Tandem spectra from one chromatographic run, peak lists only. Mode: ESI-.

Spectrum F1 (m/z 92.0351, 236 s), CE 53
peak_list = [(92.0351, 100.00), (88.6304, 32.47), (73.8514, 27.95), (83.6303, 26.66), (63.7262, 26.12), (69.3275, 25.56), (84.7859, 25.22), (82.4269, 24.51), (72.3124, 22.56)]

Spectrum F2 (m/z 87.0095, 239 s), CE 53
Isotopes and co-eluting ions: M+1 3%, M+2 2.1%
peak_list = [(87.0093, 100.00), (70.1617, 33.42)]

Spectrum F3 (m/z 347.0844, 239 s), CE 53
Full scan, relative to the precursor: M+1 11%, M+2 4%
peak_list = [(61.9883, 100.00), (283.3767, 13.44), (215.4552, 11.36), (308.7168, 11.24), (143.3540, 11.09), (100.3955, 10.47), (162.3946, 10.41), (103.3316, 10.27), (88.4734, 10.14)]

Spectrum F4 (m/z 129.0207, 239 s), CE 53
peak_list = [(85.0300, 100.00), (129.0204, 69.68), (91.6048, 58.64), (76.5301, 52.59), (54.5459, 51.46), (55.0769, 49.12)]

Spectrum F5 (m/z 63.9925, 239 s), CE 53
peak_list = [(63.9926, 100.00), (61.8734, 1.25)]

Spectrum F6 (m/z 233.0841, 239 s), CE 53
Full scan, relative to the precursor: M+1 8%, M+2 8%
peak_list = [(233.0836, 100.00), (115.0221, 94.58), (89.0251, 21.61), (197.1349, 20.74), (69.0824, 18.60), (69.0420, 18.40), (108.8832, 17.92)]

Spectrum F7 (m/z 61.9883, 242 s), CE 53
peak_list = [(61.9883, 100.00)]

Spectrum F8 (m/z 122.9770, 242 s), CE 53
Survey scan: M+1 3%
peak_list = [(79.9577, 100.00), (122.9770, 24.91), (94.9818, 15.43), (94.6360, 4.53), (96.5731, 4.28), (63.3610, 3.97)]

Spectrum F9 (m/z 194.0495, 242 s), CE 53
peak_list = [(79.9577, 100.00), (194.0497, 43.36), (80.9657, 10.89), (106.9824, 8.05), (189.2222, 5.96)]

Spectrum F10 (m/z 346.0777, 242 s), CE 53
peak_list = [(61.9883, 100.00), (87.8668, 34.96), (95.6922, 34.30), (134.8952, 30.27), (96.5710, 30.15), (62.3170, 28.10), (60.1877, 25.63), (52.4080, 25.49)]

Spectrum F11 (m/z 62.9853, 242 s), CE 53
peak_list = [(62.9853, 100.00), (60.5887, 1.45)]

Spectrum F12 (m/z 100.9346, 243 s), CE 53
peak_list = [(91.9756, 100.00), (100.9349, 76.03), (64.1073, 68.57), (78.1406, 67.55), (79.1332, 65.74), (64.5091, 62.75)]

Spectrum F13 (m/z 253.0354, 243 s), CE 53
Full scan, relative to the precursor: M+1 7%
peak_list = [(91.9740, 100.00), (118.7860, 72.46)]

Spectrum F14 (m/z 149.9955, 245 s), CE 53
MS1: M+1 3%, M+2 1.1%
peak_list = [(149.9958, 100.00), (91.9743, 82.96), (78.0601, 62.01), (50.0077, 44.14)]

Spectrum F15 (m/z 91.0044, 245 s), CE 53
peak_list = [(62.1387, 100.00), (71.3380, 82.87)]

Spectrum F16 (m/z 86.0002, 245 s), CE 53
peak_list = [(86.0002, 100.00), (59.3318, 24.91), (68.0937, 23.66), (65.4364, 21.69), (62.1127, 21.40), (60.1124, 20.21), (54.7646, 19.74)]

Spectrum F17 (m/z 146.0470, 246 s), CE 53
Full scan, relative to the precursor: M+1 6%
peak_list = [(74.0251, 100.00), (116.0367, 87.50), (107.1912, 63.28), (75.7197, 62.21), (72.7025, 49.76), (79.2979, 47.00)]

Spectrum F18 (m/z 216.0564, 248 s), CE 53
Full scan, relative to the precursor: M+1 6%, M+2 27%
peak_list = [(114.0259, 100.00), (216.0568, 64.65), (189.3974, 18.36), (81.1243, 15.66), (51.5870, 12.12)]

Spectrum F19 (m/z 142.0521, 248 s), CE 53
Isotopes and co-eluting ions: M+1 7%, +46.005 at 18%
peak_list = [(100.0416, 100.00), (58.0297, 18.65), (98.0620, 17.53), (142.0522, 16.24), (91.9753, 10.58)]

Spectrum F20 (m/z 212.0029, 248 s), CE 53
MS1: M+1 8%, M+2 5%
peak_list = [(132.0468, 100.00), (79.9578, 54.64), (212.0027, 43.97), (131.0392, 40.33), (104.0518, 9.25), (80.9655, 7.35), (91.9725, 5.52), (117.9877, 5.21), (123.9868, 4.99)]

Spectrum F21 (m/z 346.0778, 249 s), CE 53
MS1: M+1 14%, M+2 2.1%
peak_list = [(61.9883, 100.00), (284.0846, 31.69), (338.2099, 28.22), (133.0879, 28.00)]

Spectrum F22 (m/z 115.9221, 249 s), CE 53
peak_list = [(99.9266, 100.00), (93.4365, 69.53), (107.3773, 65.09), (83.3012, 58.69), (108.0671, 56.59), (64.4433, 55.52), (54.3675, 54.59)]

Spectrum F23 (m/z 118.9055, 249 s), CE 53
peak_list = [(72.9933, 100.00), (75.0089, 76.43), (73.0296, 18.03)]

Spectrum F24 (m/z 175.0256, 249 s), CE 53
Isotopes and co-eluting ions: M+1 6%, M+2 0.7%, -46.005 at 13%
peak_list = [(97.1299, 100.00), (127.1273, 87.84), (103.0093, 68.12), (62.9918, 67.58), (56.9690, 65.97), (55.9887, 62.26)]

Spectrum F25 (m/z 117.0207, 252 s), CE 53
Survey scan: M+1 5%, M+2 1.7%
peak_list = [(73.0297, 100.00), (99.9268, 63.57), (76.3202, 23.69), (63.1958, 23.50)]

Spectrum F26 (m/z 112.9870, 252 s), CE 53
peak_list = [(68.9957, 100.00), (91.9730, 35.47), (98.8601, 30.76), (74.0067, 27.22)]

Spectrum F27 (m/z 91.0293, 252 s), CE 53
peak_list = [(91.0295, 100.00), (74.9536, 35.84), (82.9914, 35.38), (67.0686, 35.35), (66.9020, 34.72), (56.0499, 33.59), (88.9687, 33.47), (61.8886, 32.25), (54.9694, 31.20), (51.0383, 28.34), (56.0611, 27.22)]

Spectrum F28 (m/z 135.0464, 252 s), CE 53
peak_list = [(99.9273, 100.00), (135.0465, 94.44), (65.5632, 29.82)]

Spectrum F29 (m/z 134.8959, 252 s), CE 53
peak_list = [(134.8958, 100.00), (99.9269, 47.56), (92.0436, 16.25)]

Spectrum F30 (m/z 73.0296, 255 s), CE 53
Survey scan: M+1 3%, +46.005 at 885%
peak_list = [(73.0298, 100.00), (70.9549, 19.95), (63.2952, 17.04), (69.6472, 16.03), (65.6608, 15.94)]

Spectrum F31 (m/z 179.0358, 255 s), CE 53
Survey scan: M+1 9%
peak_list = [(135.0463, 100.00), (91.9752, 22.00), (134.0383, 17.03), (179.0361, 12.47), (70.9047, 9.87), (151.9547, 9.22), (144.1353, 9.17), (110.8795, 8.63), (57.9755, 8.45)]

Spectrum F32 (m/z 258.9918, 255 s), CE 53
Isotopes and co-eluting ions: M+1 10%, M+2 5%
peak_list = [(135.0471, 100.00), (179.0368, 50.20), (134.0385, 30.52), (135.0557, 20.59), (84.9492, 19.02), (225.8656, 18.93)]

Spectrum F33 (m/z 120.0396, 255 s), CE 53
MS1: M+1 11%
peak_list = [(120.0401, 100.00), (111.9970, 83.30), (61.9883, 77.25), (74.3437, 66.75), (111.2911, 63.43), (85.2237, 63.18), (71.7809, 62.65), (58.4329, 61.18), (81.6356, 60.45), (85.5779, 59.67), (74.2368, 58.54), (72.3074, 57.57), (55.5621, 55.52)]

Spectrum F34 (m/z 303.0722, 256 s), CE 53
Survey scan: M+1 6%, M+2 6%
peak_list = [(91.9728, 100.00), (91.9782, 70.70), (128.6707, 61.67), (74.6302, 61.47), (127.4572, 61.04), (281.8145, 57.67), (137.2768, 54.98), (73.3200, 54.74), (121.2590, 49.88)]

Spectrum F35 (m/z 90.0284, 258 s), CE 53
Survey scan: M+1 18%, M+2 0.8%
peak_list = [(90.0284, 100.00), (72.8557, 7.13), (54.1855, 7.10), (79.8542, 6.95)]

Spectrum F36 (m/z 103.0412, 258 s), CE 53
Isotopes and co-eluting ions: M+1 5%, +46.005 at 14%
peak_list = [(103.0411, 100.00), (59.0137, 39.45), (57.0344, 33.62), (81.8938, 17.60), (95.9486, 16.63)]

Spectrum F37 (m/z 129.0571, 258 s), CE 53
peak_list = [(85.0303, 100.00), (84.9437, 55.03), (91.2321, 38.40), (66.5398, 36.16), (82.7160, 33.96)]

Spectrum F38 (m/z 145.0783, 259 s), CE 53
peak_list = [(145.0784, 100.00), (97.4896, 26.59), (111.5019, 23.96), (61.5363, 21.96), (57.3451, 20.78)]

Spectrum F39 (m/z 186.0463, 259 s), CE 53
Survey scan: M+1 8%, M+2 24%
peak_list = [(114.0257, 100.00), (186.0468, 50.44), (116.5992, 22.50), (107.8362, 21.96), (159.2484, 20.80), (70.7171, 20.76), (128.8075, 20.00), (56.6471, 18.04), (50.6066, 17.16), (77.8553, 16.08), (52.1679, 15.16)]

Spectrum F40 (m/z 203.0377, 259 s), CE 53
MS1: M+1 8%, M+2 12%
peak_list = [(115.0222, 100.00), (203.0378, 78.03), (73.9904, 22.27), (50.9246, 19.03)]

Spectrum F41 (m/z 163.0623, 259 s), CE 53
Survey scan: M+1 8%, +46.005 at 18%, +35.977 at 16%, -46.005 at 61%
peak_list = [(163.0626, 100.00), (91.9732, 74.80), (51.8975, 60.64), (73.0298, 52.93), (50.9616, 48.02), (79.9482, 44.07)]

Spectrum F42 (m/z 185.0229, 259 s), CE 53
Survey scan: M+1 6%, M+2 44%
peak_list = [(151.6751, 100.00), (74.4170, 77.44), (97.0738, 77.44), (168.4133, 72.07), (51.2180, 67.53), (82.1606, 67.43), (67.6204, 65.87)]

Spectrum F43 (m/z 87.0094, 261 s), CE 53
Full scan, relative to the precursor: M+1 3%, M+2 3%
peak_list = [(87.0096, 100.00), (67.9712, 23.25), (55.6356, 20.81)]

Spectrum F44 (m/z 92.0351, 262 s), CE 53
peak_list = [(92.0352, 100.00), (77.6457, 30.64), (57.1333, 26.34), (66.2465, 26.25), (52.3739, 22.72)]

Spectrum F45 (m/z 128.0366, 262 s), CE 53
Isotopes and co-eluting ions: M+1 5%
peak_list = [(128.0368, 100.00), (116.8747, 19.92), (100.9256, 19.41), (51.9458, 17.10)]

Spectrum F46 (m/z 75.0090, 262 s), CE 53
peak_list = [(75.0090, 100.00), (60.1313, 25.63), (54.6806, 24.33), (60.7487, 23.91), (72.6953, 23.66), (60.7150, 23.25), (56.9543, 21.80)]

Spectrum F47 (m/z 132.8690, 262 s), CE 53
peak_list = [(132.8693, 100.00), (71.0137, 57.25), (91.0531, 56.78), (124.9188, 53.57), (54.0664, 53.21)]

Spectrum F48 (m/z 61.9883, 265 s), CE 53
peak_list = [(61.9884, 100.00)]

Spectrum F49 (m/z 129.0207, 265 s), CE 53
peak_list = [(104.2239, 100.00), (82.0496, 99.22), (97.7999, 97.71), (55.0845, 81.25)]

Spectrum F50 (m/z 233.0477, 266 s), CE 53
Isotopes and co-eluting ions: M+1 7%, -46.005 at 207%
peak_list = [(233.0476, 100.00), (101.0061, 61.67), (83.7371, 27.27), (63.9236, 25.90), (88.8153, 25.20), (59.1576, 23.25)]

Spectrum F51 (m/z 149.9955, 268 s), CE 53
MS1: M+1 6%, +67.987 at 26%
peak_list = [(149.9955, 100.00), (62.6069, 63.48), (66.8890, 56.15), (127.8051, 55.37), (119.6045, 51.95), (75.2213, 51.56), (53.1996, 51.22), (74.5749, 48.61), (55.7516, 47.19)]

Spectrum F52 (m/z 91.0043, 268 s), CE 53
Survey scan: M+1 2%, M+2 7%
peak_list = [(79.3047, 100.00), (54.6417, 97.55), (70.9218, 90.46), (77.9654, 87.81), (75.3986, 80.99), (50.6897, 77.15)]

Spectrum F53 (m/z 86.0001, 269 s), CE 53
peak_list = [(86.0001, 100.00), (52.9990, 25.93), (73.9417, 24.06), (51.8452, 21.69)]

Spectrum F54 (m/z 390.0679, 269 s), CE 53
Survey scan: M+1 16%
peak_list = [(91.9732, 100.00), (61.9883, 73.63), (125.8810, 65.72), (247.2056, 56.49), (244.1107, 53.56)]

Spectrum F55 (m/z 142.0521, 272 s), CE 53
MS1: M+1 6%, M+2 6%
peak_list = [(100.0413, 100.00), (104.2357, 35.33), (91.9732, 29.96), (135.2600, 29.74), (123.4008, 29.05), (56.2476, 28.25), (107.9976, 26.25), (60.4083, 24.69), (58.2026, 24.35)]

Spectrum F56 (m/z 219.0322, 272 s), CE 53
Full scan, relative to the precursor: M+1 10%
peak_list = [(93.0355, 100.00), (101.0064, 85.06), (219.0323, 82.32), (91.9743, 68.75), (131.0172, 61.47), (137.0258, 32.42)]

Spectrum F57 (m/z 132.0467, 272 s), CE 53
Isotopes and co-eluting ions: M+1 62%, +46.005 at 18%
peak_list = [(132.0469, 100.00), (65.7037, 59.33), (81.2076, 58.54)]

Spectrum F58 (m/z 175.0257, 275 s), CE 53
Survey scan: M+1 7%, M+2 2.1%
peak_list = [(87.0094, 100.00), (91.6601, 22.61), (60.1446, 20.31), (79.8758, 18.91)]

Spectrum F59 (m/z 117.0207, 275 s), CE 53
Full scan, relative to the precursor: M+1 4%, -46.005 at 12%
peak_list = [(73.0298, 100.00), (99.9270, 66.80), (91.9747, 61.72), (99.1101, 31.08), (62.9285, 25.42), (53.8964, 19.60)]

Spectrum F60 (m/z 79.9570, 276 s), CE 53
peak_list = [(79.9577, 100.00), (52.2053, 6.17), (74.5722, 5.00), (54.2135, 4.69), (56.6599, 4.61)]

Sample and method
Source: Rattus norvegicus
Mass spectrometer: Thermo Q Exactive Orbitrap
Dose: 15 mg/kg/day
Time: 3 weeks treatment
Treatment: fluoxetine
Material: serum
Health: control (group housed)
Sample: group: Control
Title: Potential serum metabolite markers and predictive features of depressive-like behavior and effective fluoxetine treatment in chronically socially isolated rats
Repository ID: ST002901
